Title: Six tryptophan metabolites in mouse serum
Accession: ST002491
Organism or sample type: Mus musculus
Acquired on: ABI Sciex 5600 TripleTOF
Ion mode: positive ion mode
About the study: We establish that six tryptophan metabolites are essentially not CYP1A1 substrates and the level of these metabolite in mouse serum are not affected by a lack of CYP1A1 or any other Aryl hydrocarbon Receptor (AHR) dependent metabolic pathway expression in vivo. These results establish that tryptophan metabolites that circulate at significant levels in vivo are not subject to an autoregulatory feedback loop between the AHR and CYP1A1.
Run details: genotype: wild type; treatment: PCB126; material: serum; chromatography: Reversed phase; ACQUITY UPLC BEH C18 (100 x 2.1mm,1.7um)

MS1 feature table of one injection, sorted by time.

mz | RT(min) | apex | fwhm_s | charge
291.9520 | 2.62 | 2.0e2 | 24 | -
130.0503 | 2.62 | 1.8e2 | 12 | -
154.9661 | 2.62 | 1.7e2 | 43 | -
278.5738 | 2.62 | 1.6e2 | 50 | -
204.0576 | 2.62 | 1.4e2 | 21 | -
187.9242 | 2.62 | 1.0e2 | 24 | -
367.1518 | 2.65 | 1.6e3 | 10 | 1
302.1709 | 2.65 | 1.4e3 | 10 | -
211.0579 | 2.65 | 4.9e2 | 14 | -
267.1324 | 2.65 | 4.3e2 | 10 | -
301.1392 | 2.65 | 3.0e2 | 19 | -
310.1773 | 2.65 | 2.5e2 | 10 | -
332.2132 | 2.65 | 2.4e2 | 48 | -
387.2039 | 2.65 | 2.4e2 | 17 | -
392.2918 | 2.65 | 2.3e2 | 24 | -
101.0591 | 2.65 | 2.2e2 | 21 | -
429.2462 | 2.65 | 2.2e2 | 31 | -
310.8514 | 2.65 | 2.1e2 | 17 | -
234.9481 | 2.65 | 2.0e2 | 26 | -
287.9848 | 2.65 | 2.0e2 | 17 | -
649.4164 | 2.65 | 2.0e2 | 14 | -
199.0578 | 2.65 | 1.6e2 | 21 | -
172.9567 | 2.65 | 1.4e2 | 26 | -
410.2812 | 2.65 | 1.4e2 | 21 | -
61.0073 | 2.65 | 1.2e2 | 48 | -
258.1384 | 2.65 | 1.2e2 | 21 | -
115.9632 | 2.65 | 1.0e2 | 21 | -
55.0081 | 2.69 | 2.6e2 | 50 | -
445.2788 | 2.69 | 2.4e2 | 67 | -
153.0544 | 2.69 | 2.1e2 | 17 | -
547.3457 | 2.69 | 1.8e2 | 26 | -
125.9866 | 2.69 | 1.5e2 | 24 | -
195.9135 | 2.69 | 1.3e2 | 14 | -
223.9906 | 2.69 | 1.1e2 | 21 | -
209.0926 | 2.73 | 1.7e3 | 7 | -
192.0658 | 2.73 | 8.6e2 | 10 | -
136.0749 | 2.73 | 1.9e2 | 10 | -
286.1374 | 2.73 | 1.2e2 | 17 | -
393.2990 | 2.73 | 1.2e2 | 14 | -
127.0499 | 2.77 | 2.1e3 | 10 | -
364.1026 | 2.77 | 7.5e2 | 10 | 1
332.9929 | 2.77 | 3.5e2 | 10 | -
190.9342 | 2.77 | 1.9e2 | 45 | -
212.0916 | 2.77 | 1.5e2 | 17 | -
185.1151 | 2.77 | 1.1e2 | 17 | -
342.1202 | 2.81 | 6.2e2 | 10 | 1
255.1212 | 2.81 | 5.7e2 | 43 | -
301.0830 | 2.81 | 4.3e2 | 12 | -
193.9249 | 2.81 | 3.6e2 | 24 | -
338.2182 | 2.81 | 3.0e2 | 14 | -
569.3900 | 2.81 | 2.9e2 | 26 | -
230.1016 | 2.81 | 2.4e2 | 14 | -
426.3139 | 2.81 | 2.3e2 | 21 | -
159.9650 | 2.81 | 2.2e2 | 50 | -
281.0540 | 2.81 | 2.1e2 | 10 | -
309.0921 | 2.81 | 2.0e2 | 12 | -
177.9497 | 2.81 | 1.9e2 | 29 | -
228.0906 | 2.81 | 1.3e2 | 21 | -
130.1584 | 2.81 | 1.2e2 | 14 | -
308.1188 | 2.85 | 1.4e3 | 12 | -
269.1115 | 2.85 | 5.6e2 | 10 | -
333.1077 | 2.85 | 4.9e2 | 19 | -
166.0485 | 2.85 | 1.6e2 | 10 | -
144.0659 | 2.85 | 1.1e2 | 12 | -
213.0749 | 2.89 | 1.2e2 | 14 | -
239.2387 | 2.89 | 7.9e1 | 14 | -
145.9296 | 2.93 | 1.2e2 | 17 | -
149.0600 | 2.97 | 1.5e3 | 14 | -
107.0485 | 2.97 | 9.3e2 | 12 | 1
210.0514 | 2.97 | 9.0e2 | 14 | -
119.7090 | 2.97 | 4.7e2 | 10 | -
317.9763 | 2.97 | 2.4e2 | 14 | -
77.0383 | 2.97 | 2.2e2 | 12 | -
322.8718 | 2.97 | 2.1e2 | 21 | -
79.0539 | 2.97 | 2.1e2 | 12 | -
119.0726 | 2.97 | 2.0e2 | 12 | -
91.0552 | 2.97 | 1.6e2 | 12 | -
131.0493 | 3.01 | 2.2e3 | 12 | 1
130.9662 | 3.01 | 1.6e3 | 64 | -
240.1028 | 3.01 | 1.0e3 | 14 | -
290.1612 | 3.01 | 1.0e3 | 14 | -
372.1048 | 3.01 | 5.9e2 | 10 | -
293.1975 | 3.01 | 4.9e2 | 114 | -
373.1008 | 3.01 | 3.9e2 | 17 | -
517.2990 | 3.01 | 3.8e2 | 24 | -
159.9620 | 3.01 | 3.4e2 | 12 | -
627.4312 | 3.01 | 3.4e2 | 21 | -
175.0077 | 3.01 | 3.1e2 | 12 | -
327.1789 | 3.01 | 3.1e2 | 21 | -
163.0759 | 3.01 | 3.0e2 | 24 | -
208.9458 | 3.01 | 2.9e2 | 17 | -
77.0129 | 3.01 | 2.1e2 | 12 | -
118.0657 | 3.01 | 1.7e2 | 17 | -
165.5722 | 3.05 | 9.2e2 | 12 | -
118.0859 | 3.05 | 7.2e2 | 45 | -
467.3232 | 3.05 | 6.2e2 | 14 | -
395.2643 | 3.05 | 4.6e2 | 19 | -
269.1346 | 3.05 | 4.4e2 | 17 | -
236.9419 | 3.05 | 4.4e2 | 21 | -
136.9218 | 3.05 | 3.3e2 | 21 | -
490.3081 | 3.05 | 3.2e2 | 17 | -
371.3162 | 3.05 | 2.7e2 | 21 | -
71.9291 | 3.05 | 2.4e2 | 67 | -
221.1531 | 3.05 | 2.1e2 | 36 | -
139.9626 | 3.05 | 2.1e2 | 59 | -
56.9419 | 3.05 | 1.9e2 | 38 | -
294.8617 | 3.05 | 1.4e2 | 29 | -
149.0239 | 3.05 | 1.3e2 | 67 | -
110.0085 | 3.09 | 6.1e2 | 38 | -
635.1421 | 3.09 | 4.4e2 | 19 | -
84.9594 | 3.09 | 2.9e2 | 74 | -
111.0098 | 3.09 | 2.2e2 | 24 | -
142.9404 | 3.09 | 1.8e2 | 19 | -
341.0942 | 3.09 | 1.6e2 | 26 | -
97.0282 | 3.09 | 1.5e2 | 24 | -
99.9690 | 3.09 | 1.2e2 | 24 | -
201.9563 | 3.09 | 9.9e1 | 24 | -
186.9578 | 3.13 | 5.6e2 | 14 | -
409.2842 | 3.13 | 5.6e2 | 21 | -
299.1491 | 3.13 | 3.7e2 | 57 | -
459.2592 | 3.13 | 3.0e2 | 52 | -
142.9625 | 3.13 | 2.8e2 | 17 | -
511.3498 | 3.13 | 2.8e2 | 21 | -
171.9911 | 3.13 | 2.2e2 | 10 | -
204.0548 | 3.13 | 2.2e2 | 21 | -
184.9866 | 3.13 | 1.4e2 | 24 | -
257.2480 | 3.17 | 4.4e2 | 59 | -
251.1871 | 3.17 | 3.0e2 | 29 | -
210.9285 | 3.17 | 2.5e2 | 40 | -
145.9290 | 3.17 | 1.6e2 | 12 | -
503.2841 | 3.17 | 1.4e2 | 26 | -
448.2974 | 3.17 | 1.3e2 | 10 | -
286.2832 | 3.17 | 9.8e1 | 12 | -
97.9686 | 3.21 | 6.6e2 | 59 | -
291.9540 | 3.21 | 2.8e2 | 10 | -
258.8867 | 3.21 | 2.3e2 | 38 | -
329.1600 | 3.21 | 1.8e2 | 12 | -
141.0526 | 3.21 | 1.5e2 | 10 | -
249.1831 | 3.21 | 1.4e2 | 14 | -
209.0791 | 3.21 | 1.4e2 | 12 | -
172.9572 | 3.21 | 1.3e2 | 12 | -
177.0898 | 3.21 | 9.4e1 | 12 | -
216.1303 | 3.21 | 8.3e1 | 14 | -
83.9409 | 3.21 | 7.8e1 | 12 | -
141.9585 | 3.25 | 2.2e3 | 62 | -
287.1487 | 3.25 | 1.2e2 | 12 | -
73.9448 | 3.25 | 8.9e1 | 36 | -
110.9595 | 3.25 | 6.7e1 | 19 | -
130.0493 | 3.25 | 6.3e1 | 14 | -
80.0493 | 3.25 | 5.8e1 | 14 | -
55.0087 | 3.29 | 2.3e2 | 31 | -
55.9339 | 3.29 | 2.1e2 | 114 | -
156.0419 | 3.29 | 1.1e2 | 29 | -
194.1177 | 3.33 | 8.4e2 | 12 | -
273.0603 | 3.33 | 5.0e2 | 12 | -
137.0459 | 3.33 | 3.2e2 | 10 | -
221.0915 | 3.33 | 2.6e2 | 29 | -
251.0788 | 3.33 | 2.2e2 | 10 | -
146.0813 | 3.37 | 1.1e3 | 12 | -
190.0455 | 3.37 | 7.5e2 | 10 | -
394.1304 | 3.37 | 3.9e2 | 7 | -
346.1613 | 3.37 | 3.3e2 | 7 | -
641.4495 | 3.37 | 1.7e2 | 14 | -
189.0439 | 3.41 | 1.8e3 | 7 | -
310.1297 | 3.41 | 1.7e3 | 7 | -
169.0186 | 3.41 | 1.2e3 | 7 | -
373.2202 | 3.41 | 1.1e3 | 24 | -
389.2521 | 3.41 | 9.7e2 | 12 | -
199.0297 | 3.41 | 8.2e2 | 10 | -
299.0722 | 3.41 | 7.6e2 | 14 | -
371.2051 | 3.41 | 6.7e2 | 12 | -
425.1069 | 3.41 | 5.4e2 | 10 | -
204.0092 | 3.41 | 5.0e2 | 7 | -
547.3450 | 3.41 | 3.9e2 | 12 | -
382.0770 | 3.41 | 3.0e2 | 21 | -
541.3975 | 3.41 | 2.7e2 | 29 | -
387.2009 | 3.41 | 2.7e2 | 17 | -
272.1564 | 3.41 | 2.7e2 | 12 | -
533.3290 | 3.41 | 2.6e2 | 17 | -
330.1973 | 3.41 | 2.4e2 | 21 | -
161.0959 | 3.41 | 2.4e2 | 12 | -
360.2088 | 3.41 | 2.4e2 | 10 | -
241.0686 | 3.41 | 2.2e2 | 24 | -
245.1002 | 3.41 | 1.8e2 | 17 | -
484.3508 | 3.41 | 1.6e2 | 31 | -
591.3744 | 3.41 | 1.5e2 | 17 | -
358.1988 | 3.41 | 1.4e2 | 24 | -
385.1202 | 3.45 | 8.8e2 | 7 | -
183.0633 | 3.45 | 3.5e2 | 14 | -
392.2906 | 3.45 | 2.4e2 | 55 | -
155.0694 | 3.45 | 1.6e2 | 59 | -
338.2200 | 3.45 | 1.4e2 | 26 | -
145.9548 | 3.45 | 1.4e2 | 36 | -
454.3062 | 3.45 | 1.3e2 | 14 | -
300.1539 | 3.45 | 1.1e2 | 24 | -
161.0134 | 3.45 | 1.1e2 | 48 | -
299.1134 | 3.45 | 1.1e2 | 24 | -
185.0805 | 3.53 | 1.1e3 | 17 | -
108.0804 | 3.53 | 3.5e2 | 7 | -
297.1052 | 3.53 | 2.5e2 | 14 | -
355.0744 | 3.53 | 2.3e2 | 26 | -
121.0647 | 3.53 | 2.2e2 | 12 | -
209.1292 | 3.53 | 1.7e2 | 10 | -
187.0724 | 3.57 | 1.9e2 | 24 | -
376.1730 | 3.61 | 7.0e2 | 7 | -
213.0739 | 3.61 | 4.2e2 | 19 | -
314.1665 | 3.61 | 3.2e2 | 12 | -
605.3887 | 3.61 | 3.0e2 | 12 | -
569.3915 | 3.61 | 2.7e2 | 29 | -
583.4064 | 3.61 | 2.6e2 | 21 | -
301.0770 | 3.61 | 2.1e2 | 12 | -
122.0956 | 3.61 | 2.0e2 | 19 | -
137.9636 | 3.61 | 1.8e2 | 17 | -
158.1539 | 3.61 | 1.5e2 | 36 | -
177.9480 | 3.61 | 1.3e2 | 21 | -
116.0701 | 3.61 | 1.2e2 | 12 | -
73.9445 | 3.61 | 7.7e1 | 12 | -
161.9712 | 3.61 | 7.6e1 | 12 | -
172.9785 | 3.61 | 7.6e1 | 10 | -
112.9555 | 3.64 | 1.1e3 | 242 | -
415.2312 | 3.64 | 1.9e2 | 21 | -
352.2403 | 3.64 | 1.4e2 | 33 | -
138.9712 | 3.64 | 1.3e2 | 24 | -
217.9874 | 3.64 | 1.2e2 | 12 | -
115.0754 | 3.64 | 1.1e2 | 45 | -
215.0918 | 3.64 | 1.1e2 | 17 | -
237.1241 | 3.68 | 1.8e3 | 12 | -
271.1156 | 3.68 | 2.2e2 | 45 | -
67.0215 | 3.68 | 1.8e2 | 83 | -
429.2490 | 3.68 | 1.7e2 | 12 | -
257.1011 | 3.68 | 1.7e2 | 17 | -
148.9326 | 3.68 | 9.7e1 | 21 | -
330.0835 | 3.72 | 1.6e3 | 10 | -
187.0953 | 3.72 | 6.4e2 | 12 | -
241.1054 | 3.72 | 2.8e2 | 81 | -
141.0923 | 3.72 | 2.1e2 | 10 | -
110.9600 | 3.72 | 2.0e2 | 19 | -
393.2988 | 3.72 | 1.8e2 | 38 | -
142.9615 | 3.72 | 1.7e2 | 19 | -
385.2234 | 3.72 | 1.6e2 | 19 | -
426.1008 | 3.76 | 1.3e3 | 7 | 1
337.2241 | 3.76 | 3.5e2 | 19 | -
156.9659 | 3.76 | 2.7e2 | 81 | -
114.9705 | 3.76 | 1.9e2 | 48 | -
287.1461 | 3.76 | 1.8e2 | 17 | -
123.9639 | 3.76 | 1.8e2 | 17 | -
274.0168 | 3.76 | 1.7e2 | 14 | -
55.0113 | 3.76 | 1.5e2 | 14 | -
128.9698 | 3.76 | 1.5e2 | 21 | -
195.0632 | 3.80 | 6.6e2 | 7 | -
173.0807 | 3.80 | 4.7e2 | 12 | -
467.3227 | 3.80 | 4.6e2 | 12 | -
313.1423 | 3.80 | 3.8e2 | 24 | -
195.9118 | 3.80 | 3.6e2 | 12 | -
83.9976 | 3.80 | 3.4e2 | 12 | -
133.9273 | 3.80 | 2.6e2 | 62 | -
115.9626 | 3.80 | 2.1e2 | 21 | -
56.0115 | 3.80 | 1.8e2 | 48 | -
131.9679 | 3.80 | 1.6e2 | 24 | -
197.0783 | 3.84 | 7.9e2 | 10 | -
101.0595 | 3.84 | 5.9e2 | 7 | -
820.8701 | 3.84 | 4.8e2 | 14 | -
139.0765 | 3.84 | 4.1e2 | 12 | -
251.1877 | 3.88 | 3.0e2 | 19 | -
445.2430 | 3.88 | 2.3e2 | 26 | -
512.3519 | 3.88 | 1.8e2 | 14 | -
128.9508 | 3.92 | 3.1e2 | 100 | -
257.2447 | 3.92 | 3.0e2 | 14 | -
249.0609 | 3.96 | 8.2e2 | 10 | -
367.2710 | 3.96 | 8.2e2 | 31 | -
301.1631 | 3.96 | 7.9e2 | 131 | -
613.1632 | 3.96 | 7.8e2 | 21 | -
206.0453 | 3.96 | 4.2e2 | 12 | -
158.0852 | 3.96 | 3.3e2 | 19 | -
98.9604 | 3.96 | 2.6e2 | 31 | -
207.0626 | 3.96 | 2.1e2 | 19 | -
431.2613 | 4.00 | 1.8e3 | 10 | -
247.1315 | 4.00 | 1.3e3 | 10 | -
162.0755 | 4.00 | 1.1e3 | 10 | -
113.9632 | 4.00 | 1.0e3 | 164 | -
157.0842 | 4.00 | 7.3e2 | 19 | -
489.3023 | 4.00 | 7.3e2 | 19 | -
130.1612 | 4.00 | 7.1e2 | 19 | -
143.9573 | 4.00 | 7.0e2 | 10 | -
255.1216 | 4.00 | 5.8e2 | 31 | -
72.9372 | 4.00 | 5.6e2 | 26 | -
511.3539 | 4.00 | 5.0e2 | 21 | -
186.9568 | 4.00 | 4.6e2 | 12 | -
89.9395 | 4.00 | 4.2e2 | 36 | -
194.1186 | 4.00 | 4.1e2 | 12 | -
55.0076 | 4.00 | 3.2e2 | 33 | -
216.1286 | 4.00 | 3.2e2 | 26 | -
182.9856 | 4.00 | 3.0e2 | 24 | -
53.8450 | 4.00 | 2.4e2 | 24 | -
269.1367 | 4.04 | 3.3e2 | 43 | -
217.1047 | 4.04 | 3.0e2 | 31 | -
821.3770 | 4.08 | 2.1e2 | 26 | -
275.1637 | 4.08 | 1.6e2 | 19 | -
272.1535 | 4.08 | 1.3e2 | 17 | -
304.1519 | 4.12 | 1.2e3 | 10 | -
459.2583 | 4.12 | 4.1e2 | 10 | -
318.1668 | 4.12 | 3.4e2 | 7 | -
166.0860 | 4.12 | 3.1e2 | 10 | -
243.0852 | 4.12 | 3.0e2 | 7 | -
315.1436 | 4.12 | 2.8e2 | 10 | -
385.2213 | 4.12 | 2.1e2 | 26 | -
547.3473 | 4.12 | 2.0e2 | 14 | -
547.9176 | 4.12 | 1.6e2 | 19 | -
269.1051 | 4.12 | 1.3e2 | 12 | -
148.9326 | 4.12 | 1.3e2 | 17 | -
171.0652 | 4.12 | 1.2e2 | 14 | -
255.0593 | 4.16 | 6.1e2 | 12 | -
390.1997 | 4.16 | 1.9e2 | 10 | -
368.2731 | 4.16 | 1.0e2 | 17 | -
395.0959 | 4.20 | 5.8e2 | 10 | -
384.1781 | 4.20 | 5.1e2 | 17 | -
275.1114 | 4.20 | 2.2e2 | 10 | -
59.0487 | 4.20 | 1.4e2 | 26 | -
239.0895 | 4.24 | 2.2e3 | 10 | -
199.0957 | 4.24 | 1.5e3 | 10 | -
211.0580 | 4.24 | 6.4e2 | 12 | -
163.0761 | 4.24 | 2.8e2 | 14 | -
301.0772 | 4.24 | 1.4e2 | 24 | -
153.0529 | 4.24 | 1.3e2 | 24 | -
139.9634 | 4.28 | 1.0e2 | 19 | -
194.0750 | 4.32 | 6.7e2 | 12 | -
114.0918 | 4.32 | 4.5e2 | 19 | -
509.1349 | 4.32 | 3.8e2 | 17 | -
279.1797 | 4.32 | 1.6e2 | 24 | -
190.0494 | 4.36 | 1.7e3 | 10 | 1
199.0575 | 4.36 | 6.5e2 | 7 | -
429.2463 | 4.36 | 6.0e2 | 12 | -
308.0866 | 4.36 | 3.7e2 | 31 | -
187.9232 | 4.36 | 2.7e2 | 31 | -
330.1970 | 4.36 | 2.6e2 | 31 | -
190.9332 | 4.36 | 2.4e2 | 17 | -
293.1975 | 4.36 | 2.2e2 | 26 | -
172.9572 | 4.36 | 2.0e2 | 24 | -
388.2373 | 4.36 | 1.8e2 | 12 | -
131.9684 | 4.36 | 1.6e2 | 45 | -
184.9856 | 4.36 | 1.2e2 | 14 | -
77.9984 | 4.36 | 9.7e1 | 33 | -
283.1272 | 4.40 | 2.2e3 | 12 | -
218.9704 | 4.40 | 7.4e2 | 10 | -
244.1190 | 4.40 | 4.6e2 | 12 | -
253.9787 | 4.40 | 3.8e2 | 10 | -
144.0656 | 4.40 | 3.6e2 | 24 | -
181.0835 | 4.40 | 3.5e2 | 10 | -
269.9514 | 4.40 | 3.5e2 | 10 | -
146.0611 | 4.40 | 2.9e2 | 14 | -
139.0755 | 4.40 | 2.9e2 | 10 | -
310.9796 | 4.40 | 2.8e2 | 10 | -
374.2253 | 4.40 | 2.3e2 | 55 | -
251.1849 | 4.40 | 1.9e2 | 29 | -
332.2102 | 4.40 | 1.9e2 | 24 | -
345.1905 | 4.40 | 1.4e2 | 17 | -
124.0857 | 4.40 | 1.4e2 | 12 | -
591.3692 | 4.40 | 1.3e2 | 26 | -
100.9555 | 4.40 | 8.3e1 | 24 | -
151.0750 | 4.44 | 2.0e3 | 7 | -
258.0193 | 4.44 | 1.3e3 | 10 | -
281.1135 | 4.44 | 9.3e2 | 14 | -
243.0551 | 4.44 | 5.2e2 | 10 | -
279.0933 | 4.44 | 2.2e2 | 24 | -
295.0047 | 4.44 | 1.9e2 | 12 | -
126.9642 | 4.44 | 1.8e2 | 33 | -
371.3158 | 4.44 | 1.8e2 | 26 | -
245.0990 | 4.44 | 1.4e2 | 31 | -
575.3446 | 4.44 | 1.4e2 | 36 | -
245.0776 | 4.44 | 1.4e2 | 17 | -
98.9831 | 4.44 | 1.3e2 | 26 | -
317.1535 | 4.44 | 1.0e2 | 24 | -
329.1591 | 4.48 | 3.2e2 | 74 | -
286.1394 | 4.48 | 2.4e2 | 31 | -
302.1688 | 4.48 | 1.8e2 | 33 | -
193.9273 | 4.48 | 1.7e2 | 45 | -
355.1097 | 4.48 | 1.5e2 | 19 | -
503.3192 | 4.48 | 1.4e2 | 29 | -
55.0118 | 4.48 | 1.3e2 | 10 | -
155.0703 | 4.52 | 1.6e3 | 10 | -
426.1997 | 4.52 | 1.1e3 | 14 | -
141.0908 | 4.52 | 8.2e2 | 12 | -
259.0260 | 4.52 | 7.8e2 | 10 | -
359.1315 | 4.52 | 5.9e2 | 17 | -
127.0749 | 4.52 | 4.4e2 | 12 | -
95.0852 | 4.52 | 3.7e2 | 12 | -
301.1276 | 4.52 | 3.1e2 | 17 | -
541.3950 | 4.52 | 2.4e2 | 12 | -
484.1193 | 4.52 | 2.1e2 | 50 | -
210.9293 | 4.52 | 1.8e2 | 24 | -
161.0965 | 4.52 | 1.3e2 | 48 | -
404.2196 | 4.52 | 1.1e2 | 19 | -
140.0680 | 4.56 | 8.2e2 | 38 | -
392.2892 | 4.56 | 3.4e2 | 21 | -
820.8726 | 4.56 | 3.3e2 | 40 | 2
201.1098 | 4.56 | 2.6e2 | 14 | -
154.9668 | 4.56 | 2.3e2 | 31 | -
503.2838 | 4.56 | 2.1e2 | 24 | -
316.1785 | 4.60 | 5.5e2 | 10 | -
293.1949 | 4.60 | 5.1e2 | 12 | -
